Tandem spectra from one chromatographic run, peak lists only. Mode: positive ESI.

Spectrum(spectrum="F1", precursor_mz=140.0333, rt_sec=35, m_z=[95.979,98.988,99.936,116.962,119.038,122.025,140.034], rel_int=[104,94,55,47,73,91,1000])

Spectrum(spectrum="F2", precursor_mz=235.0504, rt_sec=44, m_z=[85.071,100.992,105.036,143.009,145.017,147.093,157.965,179.028,181.012,184.938,185.919,189.040,190.046,192.974,207.054,208.056,210.970,216.094,219.013,220.099,225.063,226.958,235.049], rel_int=[59,49,33,147,166,33,56,91,56,35,51,140,42,35,984,98,40,58,51,51,58,68,1000])

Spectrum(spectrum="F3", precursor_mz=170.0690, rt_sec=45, m_z=[113.036,114.974,115.081,123.060,134.085,134.994,142.959,152.100,170.071], rel_int=[83,93,120,93,96,89,105,299,1000])

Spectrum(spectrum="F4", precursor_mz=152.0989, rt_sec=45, m_z=[89.059,90.063,128.019,133.085,136.014,152.099], rel_int=[1000,46,31,41,43,128])

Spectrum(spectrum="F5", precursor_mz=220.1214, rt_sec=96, m_z=[85.075,90.054,98.023,99.025,112.074,124.063,131.075,142.087,159.007,162.100,163.040,174.112,184.097,187.072,196.920,201.093,202.108,203.112,220.118], rel_int=[43,444,32,43,44,27,52,49,41,35,44,52,73,36,56,33,268,41,1000])

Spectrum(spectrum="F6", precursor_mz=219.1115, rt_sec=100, m_z=[84.958,103.077,124.074,148.023,167.027,188.990,202.107,203.871,217.034,217.103], rel_int=[278,204,204,176,241,306,204,204,231,1000])

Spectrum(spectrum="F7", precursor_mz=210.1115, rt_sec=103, m_z=[77.058,87.044,88.050,89.059,103.043,103.074,107.073,133.085,147.063,147.950,163.095,164.100,186.962,187.027,191.088,195.097,195.122], rel_int=[68,366,105,88,276,151,77,128,111,45,1000,94,71,51,193,122,301])

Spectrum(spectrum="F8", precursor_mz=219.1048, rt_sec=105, m_z=[113.061,116.025,132.081,132.973,135.018,154.983,176.954,177.114,177.129,194.938,200.200,202.085,217.105,217.161], rel_int=[129,119,139,139,183,104,104,99,114,104,124,129,1000,153])

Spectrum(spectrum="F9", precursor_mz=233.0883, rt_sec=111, m_z=[85.030,101.089,160.912,210.091,231.080,233.087], rel_int=[170,274,163,252,622,1000])

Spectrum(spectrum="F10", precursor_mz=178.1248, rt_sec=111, m_z=[91.053,114.969,119.050,133.102,141.002,149.012,153.955,155.976,178.122], rel_int=[58,58,116,68,84,58,134,45,1000])

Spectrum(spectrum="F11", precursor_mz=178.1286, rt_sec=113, m_z=[91.056,96.935,97.989,117.071,119.048,120.053,131.948,139.125,145.080,159.098], rel_int=[206,260,176,282,1000,198,198,214,298,252])

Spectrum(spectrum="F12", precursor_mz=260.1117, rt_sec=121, m_z=[113.059,130.053,158.116,160.062,177.066,178.032,189.002,198.072,201.109,207.007,212.088,215.141,218.978,220.049,220.114,221.972,244.948,260.114], rel_int=[500,455,545,409,568,568,637,1000,568,818,614,386,500,864,591,637,545,591])

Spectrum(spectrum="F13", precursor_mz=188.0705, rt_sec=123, m_z=[97.961,106.952,109.066,115.049,117.933,118.064,119.974,128.108,128.950,140.997,143.077,144.082,145.137,145.932,146.060,146.137,147.061,147.955,148.019,169.048,169.083,170.022,170.058,170.082,174.974,177.020,181.953,188.073], rel_int=[111,108,88,82,56,134,65,167,121,95,91,209,137,78,634,72,65,72,72,62,85,62,167,105,59,72,196,1000])

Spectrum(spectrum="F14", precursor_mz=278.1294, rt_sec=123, m_z=[104.054,119.049,124.988,130.049,163.075,172.077,176.113,178.089,193.097,195.910,205.043,209.030,209.117,213.060,227.122,233.048,235.134,236.061,241.110,257.845,259.113,260.117,261.065,261.118,268.946,273.030,276.219,278.132], rel_int=[52,49,52,47,81,52,70,64,67,58,76,67,64,64,58,55,122,52,61,58,1000,299,79,73,70,70,81,474])

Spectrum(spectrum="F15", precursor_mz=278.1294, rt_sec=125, m_z=[119.058,132.081,134.059,136.076,149.076,152.068,159.049,160.068,186.007,238.020,250.123,259.115,260.056,260.117,268.959,278.130], rel_int=[44,44,38,44,48,41,39,31,46,31,46,1000,43,189,34,270])

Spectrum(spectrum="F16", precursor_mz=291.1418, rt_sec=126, m_z=[105.067,132.070,141.968,179.065,187.971,188.118,191.039,199.026,202.089,213.042,213.078,223.133,225.160,241.053,245.108,246.968,247.062,248.922,255.122,260.123,273.093,273.158,275.107,276.029,287.047,289.097,291.139], rel_int=[62,56,68,100,103,65,56,97,53,79,71,109,71,68,50,68,62,47,91,85,118,62,94,112,53,232,1000])

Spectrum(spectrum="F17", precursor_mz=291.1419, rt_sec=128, m_z=[151.145,161.106,178.994,196.088,200.858,219.080,221.029,244.115,252.013,256.900,263.074,266.913,272.135,273.086,275.094,276.028,285.036,287.024,289.087,291.141], rel_int=[64,60,34,43,36,40,45,43,70,81,51,49,68,40,40,43,34,51,168,1000])

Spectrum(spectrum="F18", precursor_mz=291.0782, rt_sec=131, m_z=[145.015,155.067,159.035,163.035,172.991,177.040,179.006,187.019,194.940,205.007,207.046,211.095,220.025,231.086,232.093,247.035,247.085,249.038,251.079,257.129,262.059,265.110,265.323,271.909,289.089,289.160,289.252,291.081], rel_int=[57,45,50,34,40,34,92,64,41,44,75,35,48,291,44,35,89,43,35,41,58,50,37,43,1000,62,48,589])

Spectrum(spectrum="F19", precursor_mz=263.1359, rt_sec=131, m_z=[261.131,263.137], rel_int=[1000,185])

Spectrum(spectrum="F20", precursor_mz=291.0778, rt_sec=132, m_z=[159.032,174.001,177.044,189.043,227.195,231.085,249.054,279.060,289.090,291.080], rel_int=[32,39,56,47,34,105,42,33,1000,584])

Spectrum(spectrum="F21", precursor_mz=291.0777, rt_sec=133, m_z=[159.035,177.039,190.052,205.018,207.051,231.080,247.085,249.040,289.089], rel_int=[47,52,33,36,38,67,33,64,1000])

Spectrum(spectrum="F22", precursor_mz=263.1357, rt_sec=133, m_z=[261.131,263.136], rel_int=[1000,311])

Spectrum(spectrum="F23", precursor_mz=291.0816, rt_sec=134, m_z=[115.008,231.083,289.089,291.081], rel_int=[37,66,1000,304])

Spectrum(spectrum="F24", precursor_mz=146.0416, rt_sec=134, m_z=[104.030,113.033,117.038,122.027,125.024,126.044,133.031,134.031,138.045,146.043], rel_int=[55,62,60,50,91,122,144,60,84,1000])

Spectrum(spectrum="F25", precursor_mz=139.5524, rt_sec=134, m_z=[100.029,100.994,113.036,116.965,119.990,126.043,126.968,133.018,135.049], rel_int=[220,151,485,197,235,1000,227,121,220])

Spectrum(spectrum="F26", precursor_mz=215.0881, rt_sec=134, m_z=[81.069,95.050,128.983,131.932,141.144,155.098,169.134,173.033,186.920,213.065,215.090], rel_int=[96,78,54,69,99,90,192,78,60,60,1000])

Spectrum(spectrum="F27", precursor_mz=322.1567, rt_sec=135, m_z=[167.097,169.112,185.025,189.103,208.104,215.080,251.129,277.095,277.144,300.043,303.141,304.151,307.166,319.259,322.157], rel_int=[57,41,35,38,32,40,37,116,32,30,1000,164,30,32,192])

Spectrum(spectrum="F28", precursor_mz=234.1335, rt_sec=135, m_z=[84.959,90.054,104.069,116.035,131.069,150.932,151.071,175.052,191.101,192.950,216.123,234.131], rel_int=[58,67,104,156,94,98,104,61,61,119,213,1000])

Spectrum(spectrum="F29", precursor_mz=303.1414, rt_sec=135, m_z=[101.061,127.036,135.014,146.082,147.115,150.056,157.063,164.068,165.162,188.987,202.868,246.897,251.087,257.163,261.065,262.967,266.141,269.019,275.109,301.184,303.142], rel_int=[85,51,80,57,175,46,51,103,64,54,46,67,41,67,49,72,49,62,49,165,1000])

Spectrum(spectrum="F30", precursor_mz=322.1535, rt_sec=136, m_z=[193.073,303.093,303.141,304.147,305.147,322.153], rel_int=[41,30,1000,132,41,297])

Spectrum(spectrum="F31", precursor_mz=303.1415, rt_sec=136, m_z=[97.027,113.059,158.115,159.115,170.010,173.094,174.023,200.165,205.041,213.081,218.109,228.180,231.985,238.073,274.185,275.081,276.041,283.065,284.051,287.124,296.877,298.849,299.723,301.116,303.139], rel_int=[48,58,47,50,52,45,35,39,39,45,35,37,45,54,43,39,52,41,60,43,62,52,31,58,1000])

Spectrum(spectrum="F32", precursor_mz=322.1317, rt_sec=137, m_z=[192.063,193.072,303.141,304.143,320.145,322.132], rel_int=[34,121,1000,102,30,364])

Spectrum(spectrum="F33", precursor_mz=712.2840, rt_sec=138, m_z=[205.090,244.085,273.056,276.161,283.126,300.039,333.119,364.126,370.136,385.141,408.148,421.143,426.157,494.198,495.199,497.289,522.189,533.862,540.198,543.010,563.129,564.989,585.037,588.203,611.017,677.894,684.310,712.287], rel_int=[70,76,67,73,84,84,96,96,67,73,113,73,81,108,87,81,105,105,151,78,76,99,99,102,87,70,102,1000])

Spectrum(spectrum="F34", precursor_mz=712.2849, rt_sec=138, m_z=[143.072,173.094,189.032,212.061,218.077,254.076,279.018,313.163,338.141,341.143,352.089,369.146,390.136,409.178,494.184,502.216,510.817,512.193,527.970,540.204,541.216,593.061,599.169,630.237,684.295,696.703,700.366,712.284], rel_int=[77,83,86,129,77,123,92,80,98,101,77,101,156,80,80,104,80,166,86,187,175,110,110,101,92,107,129,1000])

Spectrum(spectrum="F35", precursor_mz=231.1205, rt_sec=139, m_z=[86.096,102.055,122.068,139.116,161.068,163.078,174.062,177.020,181.116,184.092,205.012,225.886,231.120], rel_int=[54,101,70,41,67,93,103,64,54,46,57,126,1000])

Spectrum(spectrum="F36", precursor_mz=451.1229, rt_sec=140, m_z=[125.001,141.968,183.083,195.079,214.046,233.053,239.091,241.012,241.062,247.084,298.045,299.147,305.062,327.136,331.173,332.185,340.074,344.181,349.039,349.152,357.035,371.168,372.177,385.054,418.070,449.143,449.211,451.121], rel_int=[77,38,49,73,36,44,37,47,51,40,43,44,51,44,112,37,44,43,43,49,55,103,43,40,40,51,80,1000])

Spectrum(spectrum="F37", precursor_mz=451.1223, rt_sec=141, m_z=[142.936,154.943,155.085,166.018,179.105,196.053,201.999,215.933,251.104,256.116,276.067,279.085,281.091,283.263,301.115,321.137,331.170,337.210,361.098,367.224,369.137,378.146,387.141,406.069,413.027,437.213,449.149,451.121], rel_int=[37,41,75,103,36,78,50,56,54,41,39,36,93,37,50,62,92,62,45,45,39,60,54,36,39,67,178,1000])

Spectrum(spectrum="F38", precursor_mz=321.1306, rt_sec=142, m_z=[261.127,319.136,321.132], rel_int=[61,1000,183])

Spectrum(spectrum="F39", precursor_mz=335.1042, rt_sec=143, m_z=[133.020,145.018,159.030,169.063,177.045,187.037,189.043,201.079,203.055,207.052,221.069,223.027,233.068,235.068,251.081,264.074,265.101,275.110,276.115,277.092,287.207,291.101,316.081,318.168,333.115,333.162,333.181,335.103], rel_int=[30,24,51,24,40,22,44,26,32,135,93,31,171,22,69,30,65,105,60,76,36,22,23,26,671,30,24,1000])

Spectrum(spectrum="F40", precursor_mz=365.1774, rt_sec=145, m_z=[116.072,132.084,145.014,148.066,158.080,173.079,177.991,192.044,205.021,207.057,215.118,220.040,222.169,233.068,251.083,262.967,277.094,287.060,305.167,307.043,317.099,321.119,346.176,347.168,348.164,349.179,363.160,365.178], rel_int=[19,22,32,27,21,24,35,23,18,21,28,18,28,31,18,22,30,23,27,22,31,44,28,467,47,58,166,1000])

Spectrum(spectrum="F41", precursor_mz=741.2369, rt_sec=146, m_z=[181.005,184.018,194.000,199.017,225.991,256.045,276.043,281.030,283.033,295.051,371.093,377.091,393.101,397.066,398.085,414.105,418.091,418.137,423.105,469.895,546.582,550.145,569.161,586.171,669.035,723.215,739.236,741.240], rel_int=[98,58,100,60,60,58,60,80,78,105,58,69,58,71,185,65,89,69,80,65,73,65,202,91,60,78,260,1000])

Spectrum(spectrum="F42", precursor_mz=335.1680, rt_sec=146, m_z=[111.044,139.086,141.011,145.022,159.036,171.069,171.134,197.995,207.061,210.930,215.094,231.084,232.733,233.064,258.084,262.080,265.208,275.111,293.830,299.096,303.141,305.159,309.119,318.115,320.076,323.032,333.117,335.167], rel_int=[27,52,34,29,31,32,40,31,56,29,56,53,65,32,35,34,32,96,42,31,306,32,43,29,27,51,876,1000])

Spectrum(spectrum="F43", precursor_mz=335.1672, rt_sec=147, m_z=[83.019,87.040,112.922,126.094,140.998,143.076,155.090,164.073,169.086,173.084,183.102,206.974,208.102,218.122,227.201,244.109,267.080,271.105,275.105,276.108,291.110,302.973,303.032,303.143,304.150,313.157,333.112,335.165], rel_int=[24,30,30,21,31,20,21,26,24,25,34,30,49,23,25,26,20,25,23,24,25,28,64,360,46,32,190,1000])

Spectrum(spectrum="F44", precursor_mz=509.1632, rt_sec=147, m_z=[88.000,128.048,143.030,154.067,158.094,169.083,212.982,221.067,227.038,227.062,239.083,239.105,245.079,247.062,276.082,277.042,289.022,294.093,317.130,326.388,327.182,400.863,463.980,478.117,489.193,494.084,495.214,509.164], rel_int=[60,37,37,44,44,33,38,45,47,33,42,48,40,37,62,45,47,41,53,34,33,40,33,37,37,45,52,1000])

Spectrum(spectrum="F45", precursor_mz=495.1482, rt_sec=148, m_z=[96.092,124.999,126.093,129.088,167.081,169.090,181.120,214.078,227.105,244.095,275.122,301.108,309.038,313.025,330.192,349.010,350.209,368.148,375.199,376.204,394.153,396.214,397.219,416.215,418.202,493.162,493.276,495.147], rel_int=[27,23,31,34,29,23,29,33,34,28,40,23,31,27,41,24,47,23,76,63,23,36,31,24,24,42,26,1000])

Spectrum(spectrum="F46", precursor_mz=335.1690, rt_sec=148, m_z=[83.047,132.049,133.086,157.033,160.094,173.092,177.073,179.091,180.103,183.962,188.078,195.120,200.072,214.996,221.072,221.149,225.116,245.117,257.036,260.021,271.135,275.107,289.171,303.129,304.143,315.023,333.159,335.166], rel_int=[55,42,73,42,40,51,69,64,93,51,35,40,49,44,58,47,64,73,55,64,55,55,47,122,60,53,129,1000])

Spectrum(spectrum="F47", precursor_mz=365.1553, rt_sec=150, m_z=[103.005,117.092,133.065,140.074,148.087,158.111,165.821,187.026,220.096,232.137,251.088,266.067,275.110,277.096,305.128,305.156,347.167,361.178,363.160,365.157], rel_int=[18,12,10,10,13,12,14,12,11,14,18,15,13,11,13,27,20,12,327,1000])

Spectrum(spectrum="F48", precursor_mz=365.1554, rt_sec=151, m_z=[305.156,363.162,365.158], rel_int=[103,1000,255])

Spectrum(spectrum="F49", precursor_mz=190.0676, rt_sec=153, m_z=[102.950,117.041,126.044,133.016,139.051,140.047,141.010,145.019,146.021,146.039,148.057,152.057,161.066,162.070,163.064,164.032,167.977,168.053,187.026,190.068], rel_int=[22,32,36,13,232,16,12,23,10,38,62,12,338,19,17,26,12,14,14,1000])

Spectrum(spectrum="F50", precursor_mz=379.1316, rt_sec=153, m_z=[319.136,377.142,379.132], rel_int=[190,1000,224])

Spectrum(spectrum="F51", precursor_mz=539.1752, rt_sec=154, m_z=[133.093,151.035,169.025,171.077,175.089,195.876,214.051,215.150,243.123,261.053,288.155,299.027,301.099,312.051,317.107,347.169,375.203,419.225,437.257,438.233,439.256,459.210,462.019,495.752,523.233,537.263,537.305,539.176], rel_int=[27,15,15,16,21,16,23,15,20,17,18,16,15,28,19,21,34,114,19,30,36,18,25,18,21,21,16,1000])

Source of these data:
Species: Homo sapiens
MS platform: maXis impact HD
Extract: 90% ethanol-water
Method: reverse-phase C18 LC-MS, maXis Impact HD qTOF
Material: stool (fecal swab)
Project: American Gut Phase 1 - Metabolomics
